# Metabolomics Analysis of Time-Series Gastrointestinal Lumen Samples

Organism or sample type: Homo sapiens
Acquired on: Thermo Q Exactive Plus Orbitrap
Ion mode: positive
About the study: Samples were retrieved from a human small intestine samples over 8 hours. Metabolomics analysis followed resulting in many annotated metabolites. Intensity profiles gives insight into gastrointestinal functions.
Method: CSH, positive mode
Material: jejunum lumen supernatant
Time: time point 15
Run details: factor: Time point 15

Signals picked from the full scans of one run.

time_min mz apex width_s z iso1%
4.78 718.5868 1.3e5 1 - -
4.78 810.6131 1.2e5 4 - -
4.78 614.4107 1.2e5 7 - -
4.78 211.1943 1.2e5 3 - -
4.78 142.0043 3.5e5 12 - -
4.78 465.3513 1.7e5 5 - -
4.80 409.3844 4.7e5 6 - -
4.80 449.3772 3.9e5 6 1 37
4.80 233.1522 2.0e5 3 - -
4.80 138.1282 1.5e5 7 - -
4.80 142.1596 1.2e5 5 - -
4.81 608.8794 1.5e5 7 - -
4.82 258.1507 1.3e5 11 - -
4.82 756.5570 7.8e5 5 1 50
4.82 703.5777 5.2e5 9 1 48
4.82 398.8991 1.4e5 14 - -
4.83 198.1775 2.9e5 11 - -
4.84 476.2671 4.5e5 3 1 37
4.84 214.1062 4.3e5 9 - -
4.84 498.2487 1.4e5 2 - -
4.84 159.0272 1.2e5 22 - -
4.84 252.0467 1.3e5 3 - -
4.85 449.3392 2.4e5 23 1 28
4.85 214.1169 2.0e5 3 - -
4.85 884.6103 1.7e5 4 1 79
4.85 488.8745 1.6e5 10 - -
4.86 196.1807 1.7e5 10 - -
4.86 122.0969 1.5e5 4 - -
4.86 416.3751 1.5e5 7 - -
4.86 198.1967 1.4e5 8 - -
4.87 213.2284 1.7e5 7 - -
4.87 214.9578 1.7e5 5 - -
4.87 315.2113 1.4e5 11 - -
4.88 862.6291 3.3e5 5 1 69
4.88 150.0273 2.1e5 17 - -
4.89 214.0328 6.5e5 14 - -
4.89 278.8944 2.0e5 28 - -
4.89 298.2752 1.5e5 10 - -
4.90 214.1449 5.8e5 3 - -
4.90 214.0747 4.9e5 37 - -
4.90 576.5012 1.3e5 5 - -
4.91 755.5592 1.8e5 6 - -
4.91 445.3695 1.4e5 3 - -
4.91 214.1490 7.1e5 3 - -
4.91 782.5729 5.7e5 4 1 52
4.91 236.1685 4.3e5 6 - -
4.91 536.5056 3.6e5 4 1 46
4.91 554.5168 2.4e5 4 1 57
4.91 887.5685 2.4e5 3 1 76
4.91 214.1129 1.7e5 10 - -
4.91 880.5941 1.4e5 3 - -
4.92 904.5947 6.3e5 4 1 59
4.92 405.3743 6.0e5 3 1 41
4.92 338.3430 5.5e5 6 1 22
4.92 627.5373 5.0e5 4 1 48
4.92 796.5969 3.9e5 3 1 47
4.92 282.2803 3.8e5 12 1 15
4.92 140.0687 2.1e5 5 - -
4.92 801.5525 1.9e5 3 - -
4.92 880.6421 1.8e5 2 - -
4.92 652.5540 1.7e5 5 1 30
4.92 1080.3445 1.6e5 5 3 127
4.92 909.5499 1.4e5 3 1 76
4.92 179.1393 1.4e5 3 - -
4.92 294.2440 1.3e5 9 - -
4.92 383.3649 1.3e5 5 - -
4.92 578.5164 1.3e5 4 - -
4.93 241.1746 2.4e5 12 - -
4.93 603.5375 2.0e5 4 - -
4.93 776.5831 1.5e5 4 1 62
4.93 359.3283 1.3e5 9 - -
4.93 480.4432 1.2e5 3 - -
4.94 288.9232 5.4e5 45 - -
4.94 356.9107 2.7e5 44 - -
4.94 220.9351 2.6e5 45 - -
4.94 747.6106 1.9e5 3 1 28
4.94 366.3745 1.4e5 6 - -
4.95 395.3688 6.5e5 3 1 30
4.95 655.5279 1.9e5 4 1 50
4.95 214.1061 4.5e5 36 - -
4.95 214.0713 3.1e5 12 - -
4.95 733.6116 2.9e5 2 1 34
4.95 625.5535 2.8e5 3 - -
4.95 580.5323 2.3e5 3 - -
4.95 218.9207 1.7e5 18 - -
4.95 355.2855 1.3e5 2 - -
4.96 214.1464 6.6e5 2 1 12
4.96 772.5965 5.3e5 2 1 45
4.96 777.5518 5.1e5 4 1 43
4.96 429.3741 2.1e5 6 - -
4.96 790.6431 1.8e5 2 - -
4.96 217.1056 1.4e5 2 - -
4.96 180.1601 1.4e5 5 - -
4.97 411.3637 6.8e5 4 1 32
4.97 696.5589 1.5e5 2 - -
4.97 178.1234 1.2e5 9 - -
4.98 124.0874 1.2e5 7 - -
4.99 416.3652 2.5e5 3 1 18
4.99 472.9039 2.3e5 31 - -
4.99 480.3974 2.3e5 21 - -
4.99 196.1620 1.5e5 19 - -
4.99 346.8821 1.4e5 7 - -
5.00 430.9154 5.4e5 43 - -
5.00 294.9401 2.2e5 44 - -
5.00 540.8916 2.0e5 8 - -
5.00 488.8743 1.7e5 10 - -
5.00 318.2417 1.7e5 10 - -
5.00 466.8870 1.6e5 15 - -
5.00 422.8833 1.3e5 7 - -
5.00 598.8503 1.3e5 3 - -
5.01 420.8865 2.9e5 12 - -
5.02 362.9276 4.8e5 44 - -
5.02 352.8990 2.5e5 43 - -
5.02 534.8745 1.4e5 8 - -
5.02 130.1617 1.2e5 3 - -
5.02 429.2417 4.6e5 8 1 28
5.02 535.4376 3.1e5 4 1 36
5.02 142.9967 2.8e5 70 - -
5.02 580.4961 2.2e5 4 1 37
5.02 805.6136 1.8e5 8 - -
5.02 239.2255 1.5e5 6 - -
5.02 1215.7711 1.4e5 3 1 85
5.02 210.0592 1.4e5 5 - -
5.02 198.1962 1.2e5 3 - -
5.03 782.5724 2.4e5 6 1 64
5.03 415.2738 1.9e5 9 - -
5.03 483.4650 1.6e5 3 - -
5.04 196.1808 1.8e5 11 - -
5.04 492.4789 1.5e5 4 - -
5.05 532.4721 4.1e5 4 1 29
5.05 510.4898 3.3e5 4 1 38
5.05 301.1956 2.3e5 21 - -
5.05 142.0043 3.6e5 18 - -
5.05 705.5929 2.0e5 4 1 25
5.05 436.3292 1.9e5 9 - -
5.05 214.0680 1.6e5 7 - -
5.06 214.1474 6.9e5 12 - -
5.06 418.3694 6.4e5 3 1 30
5.06 505.4741 1.4e5 3 1 26
5.06 159.0272 1.2e5 5 - -
5.07 180.1026 1.5e5 6 - -
5.08 463.4277 4.0e5 4 1 35
5.08 808.5889 3.7e5 3 1 40
5.08 214.1095 3.0e5 20 - -
5.08 700.5744 1.5e5 3 1 57
5.08 214.1448 4.9e5 2 - -
5.08 722.5570 2.2e5 4 - -
5.08 196.1599 1.6e5 25 - -
5.11 443.4094 1.2e5 2 - -
5.11 943.5383 1.7e5 2 - -
5.11 198.1967 1.3e5 4 - -
5.12 876.5544 2.6e5 6 - -
5.12 803.0503 1.8e5 5 2 99
5.12 799.5362 1.4e5 6 - -
5.12 780.5546 1.4e5 3 1 74
5.12 304.1757 1.4e5 4 - -
5.12 939.6046 1.4e5 4 - -
5.12 934.6494 1.3e5 2 - -
5.12 158.0353 1.2e5 8 - -
5.13 808.0651 5.1e5 5 - -
5.13 721.6050 2.8e5 3 - -
5.13 768.5553 2.6e5 5 1 65
5.13 775.6464 1.9e5 3 - -
5.13 798.5369 1.7e5 6 - -
5.13 1128.3498 1.5e5 3 - -
5.13 1161.3444 1.2e5 2 - -
5.14 214.0363 4.9e5 2 - -
5.14 144.1752 1.6e5 6 - -
5.14 836.5426 1.5e5 4 - -
5.14 801.5460 1.5e5 6 - -
5.14 1097.8701 6.3e5 4 2 187
5.14 773.5697 5.7e5 4 2 99
5.14 804.5545 3.1e5 4 2 87
5.14 841.5577 2.6e5 5 2 120
5.14 1126.8470 1.7e5 3 2 128
5.14 1166.3569 1.6e5 3 2 135
5.14 736.5669 1.4e5 3 2 81
5.14 838.5476 1.3e5 4 2 109
5.15 755.5493 7.0e5 5 1 50
5.15 179.4000 6.9e5 4 - -
5.15 875.5514 5.7e5 6 - -
5.15 184.0742 4.8e5 5 - -
5.15 179.6457 4.6e5 4 - -
5.15 1434.1788 4.4e5 3 1 78
5.15 1131.8633 3.9e5 4 2 105
5.15 179.6508 3.3e5 4 - -
5.15 184.8904 2.3e5 5 - -
5.15 717.9344 2.2e5 3 1 30
5.15 770.5605 2.2e5 3 2 57
5.15 769.0563 2.1e5 5 - -
5.15 623.3889 1.9e5 3 - -
5.15 802.5494 1.9e5 5 - -
5.15 1200.3524 1.8e5 2 - -
5.15 214.1129 1.6e5 3 - -
5.15 766.5556 1.6e5 3 - -
5.15 1087.3797 1.5e5 2 - -
5.15 184.8955 1.5e5 4 - -
5.15 724.5096 1.5e5 5 - -
5.15 1524.1464 1.3e5 3 - -
5.15 870.5361 1.3e5 5 - -
